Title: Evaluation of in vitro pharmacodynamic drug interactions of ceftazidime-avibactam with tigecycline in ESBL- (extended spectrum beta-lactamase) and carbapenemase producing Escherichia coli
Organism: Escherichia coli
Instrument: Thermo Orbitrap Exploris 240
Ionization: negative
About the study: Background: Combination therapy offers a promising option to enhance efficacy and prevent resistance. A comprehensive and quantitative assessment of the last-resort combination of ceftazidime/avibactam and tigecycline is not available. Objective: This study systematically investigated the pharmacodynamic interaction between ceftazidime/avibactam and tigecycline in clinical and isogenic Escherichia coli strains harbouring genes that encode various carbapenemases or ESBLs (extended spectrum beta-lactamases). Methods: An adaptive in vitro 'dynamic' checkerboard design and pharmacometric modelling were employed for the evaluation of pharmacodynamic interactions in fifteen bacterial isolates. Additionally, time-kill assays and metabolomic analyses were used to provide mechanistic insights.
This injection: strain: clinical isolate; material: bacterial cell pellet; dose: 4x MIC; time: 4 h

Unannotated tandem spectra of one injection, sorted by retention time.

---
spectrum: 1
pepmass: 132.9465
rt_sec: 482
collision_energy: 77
mz: [59.014, 69.928]
intensity: [100, 15]

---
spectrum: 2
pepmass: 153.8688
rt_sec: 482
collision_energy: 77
mz: [42.769, 47.999, 51.988, 79.097, 116.711]
intensity: [7, 100, 7, 7, 7]

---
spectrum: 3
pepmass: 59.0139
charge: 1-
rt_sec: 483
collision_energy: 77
mz: [44.801, 59.014]
intensity: [29, 100]

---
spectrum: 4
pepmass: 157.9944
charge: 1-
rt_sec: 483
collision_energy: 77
mz: [46.049, 59.014, 60.017, 75.108]
intensity: [4, 96, 100, 4]

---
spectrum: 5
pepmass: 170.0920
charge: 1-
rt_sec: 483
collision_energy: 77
mz: [56.960, 72.009, 153.066, 170.092]
intensity: [16, 49, 100, 65]

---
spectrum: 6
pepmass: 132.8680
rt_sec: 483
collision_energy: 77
mz: [59.014, 70.915, 121.073, 132.868]
intensity: [100, 10, 9, 95]

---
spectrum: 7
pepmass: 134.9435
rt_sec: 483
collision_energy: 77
mz: [59.014, 79.874, 92.026]
intensity: [100, 23, 45]

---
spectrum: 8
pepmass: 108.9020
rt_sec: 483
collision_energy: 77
mz: [67.030, 84.772, 106.470, 108.902]
intensity: [27, 22, 23, 100]

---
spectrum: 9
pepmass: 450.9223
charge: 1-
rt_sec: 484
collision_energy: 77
mz: [59.014, 81.131, 156.991, 264.521]
intensity: [100, 2, 30, 2]

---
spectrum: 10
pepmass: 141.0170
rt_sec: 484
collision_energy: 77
mz: [59.014]
intensity: [100]

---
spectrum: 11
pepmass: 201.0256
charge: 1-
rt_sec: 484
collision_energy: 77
mz: [59.014, 84.915, 139.114, 157.036, 201.026]
intensity: [100, 2, 3, 7, 5]

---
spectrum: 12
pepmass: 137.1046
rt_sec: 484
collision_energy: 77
mz: [80.056, 88.923, 93.035, 137.105]
intensity: [5, 5, 10, 100]

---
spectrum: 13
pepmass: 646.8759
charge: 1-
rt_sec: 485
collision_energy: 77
mz: [90.814, 156.991, 173.910, 206.168]
intensity: [3, 100, 4, 4]

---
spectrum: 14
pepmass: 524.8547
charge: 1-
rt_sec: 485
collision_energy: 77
mz: [59.014, 132.947, 156.992, 172.807, 344.362]
intensity: [51, 100, 18, 13, 14]

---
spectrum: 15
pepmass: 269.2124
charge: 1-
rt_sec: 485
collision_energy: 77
mz: [63.857, 269.213]
intensity: [10, 100]

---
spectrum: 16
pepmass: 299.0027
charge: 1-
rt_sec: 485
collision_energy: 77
mz: [59.014, 68.660, 95.129, 99.265, 188.413, 201.026]
intensity: [100, 18, 19, 18, 17, 54]

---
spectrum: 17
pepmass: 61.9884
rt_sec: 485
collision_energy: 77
mz: [45.994, 61.988]
intensity: [7, 100]

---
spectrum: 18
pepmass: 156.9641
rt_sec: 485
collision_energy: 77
mz: [59.014]
intensity: [100]

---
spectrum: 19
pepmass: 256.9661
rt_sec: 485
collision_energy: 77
mz: [50.513, 59.014, 70.678, 74.293, 153.529]
intensity: [6, 100, 6, 6, 6]

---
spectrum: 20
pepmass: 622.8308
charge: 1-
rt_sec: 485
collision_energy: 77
mz: [92.988, 94.120, 132.946, 156.991, 407.837, 501.780]
intensity: [11, 11, 100, 24, 10, 12]

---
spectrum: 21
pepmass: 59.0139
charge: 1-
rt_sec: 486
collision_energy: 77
mz: [59.014]
intensity: [100]

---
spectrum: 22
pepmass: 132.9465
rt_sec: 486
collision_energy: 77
mz: [59.014, 125.070]
intensity: [100, 8]

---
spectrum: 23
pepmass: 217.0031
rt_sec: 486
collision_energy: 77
mz: [59.014, 106.018, 174.993, 217.003]
intensity: [100, 2, 28, 6]

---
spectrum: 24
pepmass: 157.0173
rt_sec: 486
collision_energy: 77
mz: [59.014]
intensity: [100]

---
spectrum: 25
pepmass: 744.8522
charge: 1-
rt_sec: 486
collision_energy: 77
mz: [100.128, 156.991, 294.073, 360.007]
intensity: [4, 100, 4, 5]

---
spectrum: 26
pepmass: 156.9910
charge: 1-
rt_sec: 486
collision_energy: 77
mz: [59.014]
intensity: [100]

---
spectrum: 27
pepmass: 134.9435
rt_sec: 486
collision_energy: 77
mz: [59.014, 92.026, 101.920, 112.863]
intensity: [100, 34, 16, 21]

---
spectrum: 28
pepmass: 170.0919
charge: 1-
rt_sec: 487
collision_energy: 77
mz: [61.973, 72.009, 153.066, 170.092]
intensity: [19, 35, 100, 52]

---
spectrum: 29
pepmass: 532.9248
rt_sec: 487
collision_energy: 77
mz: [59.014, 79.056, 93.991, 127.825, 141.017, 151.852]
intensity: [100, 15, 14, 16, 67, 17]

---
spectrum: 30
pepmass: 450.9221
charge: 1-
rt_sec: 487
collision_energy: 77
mz: [59.014, 156.991]
intensity: [100, 30]
